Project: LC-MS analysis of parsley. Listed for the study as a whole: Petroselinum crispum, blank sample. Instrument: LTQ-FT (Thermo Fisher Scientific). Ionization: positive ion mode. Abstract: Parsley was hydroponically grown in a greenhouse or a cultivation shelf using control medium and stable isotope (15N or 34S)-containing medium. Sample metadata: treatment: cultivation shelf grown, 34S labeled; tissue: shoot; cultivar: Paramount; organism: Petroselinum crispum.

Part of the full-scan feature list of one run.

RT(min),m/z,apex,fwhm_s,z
5.84,199.988,3.2e4,198,-
6.65,227.982,2.3e4,242,-
9.52,351.003,7.6e4,24,-
9.52,518.087,6.1e4,20,-
9.60,520.712,7.6e4,16,-
9.60,309.975,6.0e4,38,-
9.74,538.935,1.5e5,38,-
9.74,639.881,1.5e5,30,-
9.74,539.932,1.3e5,42,-
9.74,378.995,9.4e4,45,-
9.74,371.955,6.9e4,14,-
9.80,610.571,1.2e5,41,-
9.80,641.876,9.3e4,42,-
9.80,190.002,4.7e4,29,-
9.84,750.206,2.0e5,38,-
9.84,1120.616,1.7e5,22,-
9.84,677.020,1.7e5,38,-
9.84,537.934,1.3e5,38,-
9.84,483.905,1.3e5,25,-
9.84,641.886,1.0e5,30,-
9.84,146.030,8.2e4,29,-
9.84,669.892,6.3e4,14,-
9.90,561.197,1.9e5,34,-
9.90,614.738,1.8e5,41,-
9.90,612.644,1.8e5,18,-
9.90,1127.626,1.8e5,18,-
9.90,169.046,1.7e5,42,-
9.90,394.974,1.5e5,38,-
9.90,1122.353,1.4e5,25,-
9.90,560.326,1.4e5,42,-
9.90,327.984,9.1e4,42,-
9.96,234.961,2.0e5,15,-
9.96,296.971,1.8e5,18,-
9.96,218.983,1.7e5,38,-
9.96,440.933,1.5e5,33,-
9.96,748.644,1.4e5,15,-
9.96,467.928,1.4e5,29,-
9.96,441.931,1.1e5,38,-
9.96,400.938,1.0e5,37,-
9.96,194.059,8.5e4,42,-
9.96,268.013,8.3e4,29,-
9.96,185.023,6.4e4,37,-
10.02,167.013,1.2e5,37,-
10.02,555.904,1.1e5,21,-
10.45,324.207,3.7e4,37,-
11.05,779.645,9.7e4,29,-
11.10,442.795,2.1e5,26,-
11.10,764.664,1.9e5,31,-
11.10,753.630,1.0e5,31,-
11.10,662.734,9.2e4,31,-
11.10,444.795,8.7e4,51,-
11.10,950.565,7.3e4,26,-
11.10,850.626,6.9e4,27,-
11.10,518.093,5.4e4,27,-
11.16,864.603,2.0e5,42,-
11.16,358.834,1.9e5,39,-
11.16,274.873,1.7e5,41,-
11.16,1014.547,1.4e5,31,-
11.16,542.827,1.3e5,13,-
11.16,946.556,1.3e5,28,-
11.16,626.786,1.1e5,13,-
11.16,652.699,9.2e4,31,-
11.21,871.572,7.1e4,21,-
11.34,519.212,1.9e5,54,-
11.34,426.780,1.6e5,15,-
11.34,952.530,1.2e5,20,-
11.41,938.546,1.1e5,34,-
11.41,782.633,8.5e4,49,-
11.47,612.715,1.8e5,54,-
11.47,1124.117,1.3e5,34,-
11.47,750.206,1.2e5,32,-
11.47,561.196,1.2e5,49,-
11.47,611.720,1.1e5,56,-
11.47,563.834,1.1e5,46,-
11.47,428.820,9.6e4,33,-
11.52,532.703,1.9e5,14,-
11.52,534.700,1.8e5,10,-
11.52,258.900,1.7e5,22,-
11.52,948.563,1.6e5,14,-
11.52,280.819,1.4e5,10,-
11.52,843.099,1.3e5,48,-
11.52,528.756,1.3e5,15,-
11.52,450.739,1.1e5,12,-
11.52,368.608,9.9e4,28,-
11.52,344.858,7.1e4,52,-
11.52,518.834,6.4e4,63,-
11.55,596.744,2.1e5,14,-
11.55,517.718,2.0e5,54,-
11.55,512.780,1.9e5,35,-
11.55,516.975,1.6e5,40,-
11.55,962.246,1.6e5,49,-
11.55,584.715,1.5e5,10,-
11.55,797.601,1.3e5,26,-
11.55,959.683,1.2e5,49,-
11.55,863.597,1.1e5,12,-
11.55,448.741,1.1e5,10,-
11.55,610.568,1.1e5,47,-
11.55,294.843,1.0e5,10,-
11.60,964.829,2.1e5,43,-
11.60,499.797,1.9e5,11,-
